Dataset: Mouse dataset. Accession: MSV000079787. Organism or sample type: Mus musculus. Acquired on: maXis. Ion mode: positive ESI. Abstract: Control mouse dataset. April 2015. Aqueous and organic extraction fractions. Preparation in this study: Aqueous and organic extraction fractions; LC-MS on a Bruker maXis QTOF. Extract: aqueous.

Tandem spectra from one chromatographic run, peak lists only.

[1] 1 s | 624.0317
393.9698|3
477.9883|5
540.0061|12
558.0156|4
622.0286|100

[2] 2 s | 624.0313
455.9844|3
475.9925|4
477.9894|6
540.0040|13
558.0160|5
622.0282|100
624.0305|3

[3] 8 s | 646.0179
288.9765|12
323.2226|9
343.3933|9
359.2656|9
369.0215|9
370.4030|10
383.3847|9
385.9218|9
407.2790|9
427.4155|10
441.2853|10
442.3981|10
463.8966|10
475.2786|10
500.9238|8
501.0174|10
539.4318|12
542.9227|9
595.4130|9
622.0273|10
644.0088|100
644.0892|11

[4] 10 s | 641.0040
134.9981|39
188.0101|40
224.0023|51
264.2661|54
297.0058|43
377.8712|44
393.9612|39
416.4231|50
422.8975|46
426.9425|46
431.8212|42
435.9419|40
473.3152|50
477.3636|40
488.5734|43
503.1402|42
518.0173|41
573.7936|46
581.9880|61
602.0142|100
604.0447|52
622.0391|72

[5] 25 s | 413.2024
110.0694|11
120.0782|9
129.1035|13
132.0792|7
136.0721|8
137.0450|53
147.1129|7
153.0371|8
181.0967|8
184.0737|9
187.1070|100
188.1102|17
191.0424|9
199.1078|60
200.1066|8
209.0940|19
227.1036|21
244.1659|11
269.1123|8
272.1724|13
301.1751|8
316.1465|7

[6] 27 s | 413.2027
107.0465|12
110.0696|11
129.1005|20
130.0488|19
137.0448|31
137.0728|10
147.0727|10
153.0374|11
155.0807|12
159.0322|11
184.0725|13
186.1212|14
187.1055|100
188.1105|13
199.1068|28
200.1064|15
209.0895|19
227.1008|20
237.1362|10
239.1113|14
268.0978|11
353.2204|11

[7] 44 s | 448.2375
115.0847|17
129.1015|64
130.1045|25
141.0995|20
150.0571|18
157.0965|73
159.1120|100
187.0702|21
187.1079|32
198.1184|25
200.1359|15
201.1243|16
215.1408|14
217.0782|14
226.1183|58
227.1126|16
228.0907|17
244.1268|29
256.1760|16
272.1275|14
325.1834|14
417.7157|15

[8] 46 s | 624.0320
477.9882|4
540.0041|12
558.0151|4
622.0284|100

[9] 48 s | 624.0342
393.9706|4
475.9933|3
477.9887|5
540.0048|12
558.0161|4
622.0286|100

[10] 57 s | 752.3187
186.0840|38
205.1004|39
243.1084|53
258.1057|31
262.1177|52
279.1427|61
298.1036|46
315.1277|46
327.1363|25
362.1776|45
372.1498|39
390.1739|100
447.1935|24
474.1996|32
491.2180|24
501.2077|26
519.2182|52
605.2501|25
622.0340|23
645.2480|23
735.2835|29
752.3159|75

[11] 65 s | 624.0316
477.9885|4
540.0052|10
558.0148|4
622.0281|100

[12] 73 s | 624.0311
393.9697|4
475.9955|3
477.9872|6
540.0058|12
558.0156|4
622.0283|100

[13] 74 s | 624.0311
393.9699|3
477.9874|6
540.0040|13
558.0145|5
622.0283|100
624.0305|3

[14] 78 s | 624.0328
393.9683|4
475.9940|3
477.9877|5
540.0049|11
558.0157|4
622.0284|100

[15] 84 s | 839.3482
101.0702|13
115.0530|14
207.1123|26
217.0642|15
235.1005|15
243.1123|29
292.1173|19
315.1318|16
349.1441|20
363.1493|13
366.1663|16
372.1528|25
431.1942|15
474.2099|18
477.1979|33
578.2610|16
588.2220|16
605.2419|24
606.2473|23
607.2545|17
751.2979|15
839.3526|100

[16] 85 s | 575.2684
102.0562|20
132.0967|27
136.0764|29
147.0788|28
183.0777|20
185.0555|24
200.0991|100
203.0918|20
212.1068|17
241.0905|20
245.0816|32
267.1274|18
269.0302|20
355.1219|28
357.1133|24
396.0235|20
404.6646|21
424.3883|17
425.7426|21
440.1866|19
444.1562|18
445.1821|28

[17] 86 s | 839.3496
120.0790|20
132.0744|24
186.0872|26
205.0941|23
292.1258|34
321.1514|19
355.1223|20
363.1491|26
366.1758|24
372.1497|23
412.1378|19
477.2061|46
478.2031|23
548.2313|20
571.2049|27
587.2320|22
605.2519|29
750.2864|20
750.3173|25
821.3428|35
836.3783|21
839.3448|100

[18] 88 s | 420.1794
120.0785|65
129.1000|29
136.0745|56
141.0678|26
141.1009|32
155.1123|28
159.0957|29
173.1291|22
186.0876|22
189.1026|26
207.1139|100
208.1169|24
215.1399|25
216.0903|31
226.1114|28
235.1071|29
243.1130|35
277.1180|23
339.1346|28
349.1538|21
414.3745|21
420.1759|23

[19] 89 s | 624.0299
477.9893|5
540.0062|12
558.0154|4
622.0284|100

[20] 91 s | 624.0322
393.9693|4
475.9903|3
477.9881|5
540.0049|13
558.0159|5
622.0284|100

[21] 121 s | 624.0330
475.9930|3
477.9873|5
540.0046|12
558.0151|4
622.0287|100

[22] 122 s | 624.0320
475.9930|3
477.9859|5
540.0043|13
558.0152|4
622.0285|100

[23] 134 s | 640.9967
173.0571|56
209.0513|57
241.0245|56
243.0805|56
287.8511|62
306.1716|54
309.0583|57
366.0951|55
395.1922|55
403.7523|88
412.0323|85
414.3180|62
420.0741|55
468.3361|57
469.2669|65
483.0769|54
490.1231|56
519.6526|68
538.0092|67
547.7192|59
582.9354|68
602.0281|100

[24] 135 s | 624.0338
393.9698|3
477.9874|5
540.0053|13
558.0162|5
622.0283|100

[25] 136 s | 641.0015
127.0933|59
215.1349|100
216.1403|59
219.0143|59
229.1399|60
253.0954|92
280.0972|59
284.2057|71
328.1252|59
333.6714|63
360.0012|59
383.1198|58
393.0822|72
395.8531|73
455.6570|59
472.1987|59
510.5600|62
518.1972|63
544.2173|60
591.8393|60
602.0135|68
602.0362|67

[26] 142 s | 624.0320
475.9931|3
477.9891|6
540.0053|12
558.0163|4
622.0287|100

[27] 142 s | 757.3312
147.0739|18
214.0779|18
244.0890|17
244.1281|26
253.1193|21
268.1230|19
301.1116|19
309.1211|18
313.1552|17
337.1633|17
364.1593|18
382.1757|24
400.1790|30
406.1635|18
418.1830|25
455.2267|17
469.2123|24
478.1900|16
539.2177|18
574.2267|22
739.3263|18
757.3264|100

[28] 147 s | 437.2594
112.0878|39
115.0845|27
129.1037|74
130.0870|41
147.1109|29
157.0882|18
157.1066|19
167.1187|26
173.1286|27
197.1280|18
211.1299|17
213.1231|17
225.1196|29
240.1354|32
253.1651|56
265.1015|17
270.1910|18
357.2235|18
371.2421|19
399.2322|100
428.7460|26
437.2539|26

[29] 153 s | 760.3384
129.1017|56
148.0604|20
185.0933|43
196.0595|19
198.0865|20
211.1393|29
213.0870|100
214.0898|21
230.1480|32
231.0983|22
242.1441|20
244.0883|24
249.1068|33
298.1703|26
326.1693|45
331.2026|20
360.1333|19
377.1987|33
436.2214|20
454.2316|37
455.2419|22
760.3401|50

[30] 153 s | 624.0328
477.9872|4
540.0052|12
558.0152|4
622.0283|100

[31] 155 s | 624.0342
393.9680|3
477.9883|5
540.0044|13
558.0140|5
622.0287|100
624.0334|4

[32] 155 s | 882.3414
207.1154|11
227.1014|16
228.0857|12
267.0625|9
284.1197|14
361.1385|12
371.1578|12
399.1469|10
407.1490|38
458.1816|11
476.1947|100
477.1995|21
504.2031|11
525.1815|12
582.2822|10
633.2482|11
648.2496|10
662.2505|10
690.2819|10
777.3070|14
778.3063|13
882.3494|92

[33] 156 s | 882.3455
207.1121|15
227.1002|27
235.1036|11
284.1218|13
353.1424|11
371.1537|18
379.1422|12
389.1489|9
399.1474|9
407.1514|15
456.1657|13
458.1833|20
476.1973|100
477.2031|22
478.1946|8
504.1986|10
633.2406|13
690.2694|9
777.2941|19
778.2996|12
864.3293|11
882.3395|62

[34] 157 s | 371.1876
110.0718|19
120.0808|100
138.0784|14
140.0826|17
147.1111|17
155.0807|20
167.0131|15
173.1278|24
182.0779|18
187.0644|17
193.0926|14
201.1197|28
241.0894|20
244.1304|18
251.0322|14
254.1219|17
254.9320|14
297.1637|15
302.1073|14
304.1070|16
309.9792|15
328.2040|14

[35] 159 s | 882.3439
199.1052|13
207.1123|13
227.1013|22
235.1051|13
284.1218|18
353.1445|7
371.1577|14
407.1535|15
458.1877|19
476.1970|100
477.2014|25
543.2079|7
591.2194|10
633.2459|14
634.2529|9
648.2452|11
690.2741|12
759.2992|9
777.3029|16
778.2902|7
864.3330|7
882.3416|91

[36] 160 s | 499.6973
107.0547|26
136.0764|75
146.0601|23
159.1102|20
169.1340|25
171.1113|20
175.1161|26
182.0820|25
185.0545|21
186.0872|19
199.1796|21
206.0816|24
211.1167|21
226.1102|21
240.0953|22
243.1341|24
251.0998|100
252.1045|33
255.1004|21
255.1436|49
385.2355|22
490.2370|38

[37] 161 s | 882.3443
199.1080|9
207.1120|14
208.1156|6
227.1015|31
228.1033|6
235.1051|11
284.1223|19
371.1577|13
399.1499|8
407.1557|18
456.1762|6
458.1863|14
476.1973|100
477.2014|22
478.2036|7
633.2491|15
648.2471|9
690.2748|9
777.2996|12
778.3007|7
864.3337|8
882.3431|64

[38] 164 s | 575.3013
129.1013|22
173.1263|15
185.1631|100
186.1676|30
187.1046|27
189.0844|25
200.1025|14
203.0667|18
213.1587|38
217.0796|35
229.1549|14
234.1418|36
272.0870|16
290.0993|34
302.1322|17
304.1092|25
305.1242|13
311.1402|14
333.2073|20
401.1415|14
500.1977|18
506.1699|36

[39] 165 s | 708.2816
170.1138|6
173.0544|7
187.0736|7
199.1070|21
207.1108|39
227.1038|22
235.1095|12
247.1074|7
284.1253|11
292.1244|7
302.1324|100
303.1372|12
320.1261|10
342.1442|7
389.1408|6
399.1516|8
407.1524|12
417.1630|6
431.2065|7
500.4161|6
541.5927|6
708.2787|15

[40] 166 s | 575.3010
129.1018|13
147.1133|14
157.0591|18
159.1131|13
185.1631|100
186.1665|21
187.1044|20
189.0869|30
213.1567|27
214.1658|11
216.1314|12
217.0801|34
234.1442|24
272.0857|11
290.0964|23
291.0974|14
298.1374|13
333.2112|15
361.1684|15
389.1613|30
488.1594|12
506.1718|13

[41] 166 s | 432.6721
110.0710|45
120.0784|94
127.0411|41
130.0528|32
136.0739|36
175.1194|39
238.0919|36
243.1370|33
260.1028|35
268.1096|100
270.1084|31
273.1082|33
277.1082|31
290.1049|47
296.1166|34
304.1324|47
322.1180|34
324.1160|49
359.1415|31
367.1464|39
397.1537|46
432.6703|85

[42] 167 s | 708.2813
116.0538|16
129.1008|17
147.1093|15
187.0725|19
200.1105|16
207.1116|22
213.0952|18
227.0997|31
235.1038|31
236.0981|16
240.1283|16
294.1214|15
301.1394|15
302.1320|100
303.1372|25
395.1882|16
407.1501|19
417.1669|18
424.6837|15
451.1902|18
474.2054|15
708.2718|28

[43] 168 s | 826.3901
141.1019|10
169.0963|20
187.1066|36
240.1316|44
241.0795|26
241.1348|12
258.1446|19
259.0910|20
260.0907|13
302.1375|18
311.1726|14
330.1288|100
331.1330|21
383.1558|14
401.1653|79
402.1739|16
403.1733|18
426.2301|45
427.2314|12
569.2513|15
640.2836|18
641.3074|9

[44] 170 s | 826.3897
169.0963|13
170.1008|17
187.1047|56
209.0786|17
240.1317|71
241.0841|21
258.1437|16
259.0919|35
303.1389|17
330.1272|58
331.1263|35
401.1660|100
402.1675|29
426.2291|31
427.2446|13
537.6218|15
567.2241|14
569.2471|39
573.8317|14
640.2972|13
641.2782|19
679.5449|13

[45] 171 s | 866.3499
199.1072|10
207.1118|14
227.1012|24
235.1079|12
284.1227|17
327.1629|6
355.1605|23
399.1491|10
407.1570|13
442.1923|11
460.2014|100
461.2036|24
504.2075|7
527.2030|11
632.2502|7
633.2521|15
634.2548|7
690.2737|8
743.2913|8
761.3066|31
762.3074|13
866.3482|69

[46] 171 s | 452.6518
110.0721|45
116.0739|29
120.0810|100
129.1008|53
136.0768|54
158.0898|29
162.0920|29
175.1148|36
199.1095|35
207.1117|74
291.0610|32
307.0980|29
313.1053|42
322.1005|87
336.0963|49
340.1115|30
343.1032|54
345.1793|30
409.1372|46
417.1830|30
432.1139|40
450.1223|33

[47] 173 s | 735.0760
129.1012|21
130.0477|26
141.1038|64
169.0954|100
199.0687|26
213.0847|30
217.0776|25
240.1307|92
259.0936|31
311.1749|22
337.1836|30
342.1276|67
343.1309|35
360.1393|25
380.2250|28
408.2144|35
413.1627|73
431.1757|28
591.6975|38
622.0300|28
644.0166|60
733.3854|40

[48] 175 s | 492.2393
110.0727|44
119.0539|24
120.0814|30
129.1011|80
130.0525|23
136.0737|48
156.0743|45
167.0788|20
173.1274|100
174.1257|24
185.0993|21
193.0677|25
201.1268|33
213.1284|21
215.0997|22
227.1106|26
253.0891|28
266.1544|23
283.1164|22
327.1346|29
366.1866|20
410.1216|27

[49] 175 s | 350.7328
110.0722|43
116.0681|28
120.0791|62
130.0887|100
141.0598|26
143.1172|36
143.1533|27
157.1054|45
170.0541|31
171.1110|35
183.1174|28
185.1642|89
187.0716|28
189.1589|54
201.1211|39
243.1133|27
243.1709|28
267.2078|29
286.1426|47
300.1568|24
304.1725|28
349.1757|27

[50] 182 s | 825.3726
216.0933|22
262.1284|25
263.1333|22
272.1667|22
273.1198|22
274.1157|33
298.1112|29
358.1668|23
413.1682|21
414.1701|23
477.2192|31
507.2169|28
516.2425|25
534.2470|28
536.2590|21
591.2828|44
592.2764|26
603.2695|22
622.2683|28
807.3631|32
808.3735|22
825.3781|100

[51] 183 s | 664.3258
110.0712|24
130.0472|18
147.0737|22
169.0972|21
172.0689|24
186.0916|20
200.1002|22
209.1411|22
215.1395|20
237.1297|26
238.1174|18
240.1294|30
241.0878|30
259.0979|18
266.1513|36
281.1481|42
363.1611|22
368.1946|21
465.2364|100
466.2352|27
483.2607|29
622.0308|45

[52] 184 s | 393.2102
110.0704|16
116.0704|18
120.0807|26
127.0902|19
129.0626|16
129.1011|24
130.0475|17
130.0881|29
136.0745|16
141.0995|21
159.1139|18
168.1157|26
175.1199|17
186.1243|20
201.1224|16
216.1344|18
234.1377|17
244.1626|18
284.1252|21
336.1327|17
378.1367|16
393.2089|100

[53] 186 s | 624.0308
477.9885|5
540.0060|13
558.0144|4
622.0289|100
624.0322|3

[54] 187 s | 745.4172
169.0964|4
185.0914|4
225.1236|6
226.1199|4
227.1229|4
243.1398|5
253.1641|10
340.2045|5
343.1500|5
343.1868|4
382.2068|6
396.2393|4
399.2401|8
413.1690|5
481.2719|4
486.2724|6
503.2928|5
600.3435|4
617.3479|6
618.3441|6
727.4182|5
745.4178|100

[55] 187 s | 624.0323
477.9881|6
540.0049|12
558.0144|4
622.0284|100

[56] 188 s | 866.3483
185.0938|11
199.1061|13
207.1121|25
213.0855|15
227.1011|28
235.1054|14
284.1239|20
308.1636|11
326.1709|14
371.1530|21
389.1378|10
407.1526|19
442.1929|16
460.2005|100
461.2042|26
462.2005|15
632.2414|17
633.2587|16
690.2585|13
777.3073|12
844.4110|11
866.3463|59

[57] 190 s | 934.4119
120.0777|25
189.0853|20
219.1466|45
247.1429|38
258.1075|34
269.1161|30
301.1143|29
319.1234|22
348.1945|36
413.1608|22
417.2111|32
482.1803|23
486.2361|19
500.2010|20
504.2415|36
522.2538|43
522.2881|19
591.2715|20
609.2847|23
688.2859|39
689.2844|32
934.4097|100

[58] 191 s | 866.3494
185.0923|24
199.1064|13
207.1078|30
213.0865|20
227.1029|31
244.0997|15
284.1200|19
326.1702|20
399.1585|13
407.1577|16
442.1912|19
460.1990|100
461.2070|28
462.1997|14
504.2155|15
633.2538|33
690.2736|13
691.2835|17
777.3079|17
843.4255|19
844.3881|22
866.3466|64

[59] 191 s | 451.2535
110.0716|22
120.0806|97
129.1013|100
136.0752|22
137.0702|23
143.1163|85
147.1075|62
167.0825|23
170.0897|24
171.1133|33
176.1143|23
185.0906|22
187.1094|27
213.0884|22
221.0941|22
226.1490|23
229.0956|21
254.1064|31
272.1675|24
284.1215|24
312.1602|27
372.1670|22

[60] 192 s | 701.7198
129.1026|20
169.0954|97
169.1326|21
212.1392|16
213.0872|28
240.1329|89
241.0799|50
241.1363|17
259.0925|23
275.2052|19
311.1715|36
316.1108|18
324.1169|17
337.1896|30
342.1274|100
343.1335|28
360.1385|35
361.1454|16
413.1662|56
451.2597|23
471.3239|32
479.2596|20

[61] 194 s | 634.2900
120.0806|22
127.0881|16
129.0976|16
157.0947|15
172.0711|18
175.0865|22
187.1130|15
198.1266|15
215.1396|28
217.0784|24
229.1134|16
235.1080|100
236.1026|18
263.1030|22
315.1609|20
331.1270|18
333.1713|17
341.1744|18
444.2071|15
494.2405|15
514.1685|15
583.2347|17

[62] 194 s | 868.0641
185.0886|16
199.1062|25
207.1118|20
213.0842|24
217.0849|12
227.1024|25
284.1220|26
342.1313|12
353.1480|11
371.1526|16
407.1536|17
412.2196|17
442.1985|15
460.2025|100
461.2090|14
690.2710|17
843.4078|12
848.3271|12
849.3376|13
864.4109|12
866.3533|34
868.0605|20

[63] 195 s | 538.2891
101.0722|17
126.0893|13
129.1016|17
131.0828|14
136.0746|14
169.1316|19
171.1173|16
173.1262|100
185.0853|15
191.0597|13
195.1056|13
198.0833|15
201.1218|32
217.0854|18
253.1644|17
362.2857|17
391.1786|16
405.1693|14
420.2273|13
443.2017|19
474.7083|13
529.2751|19
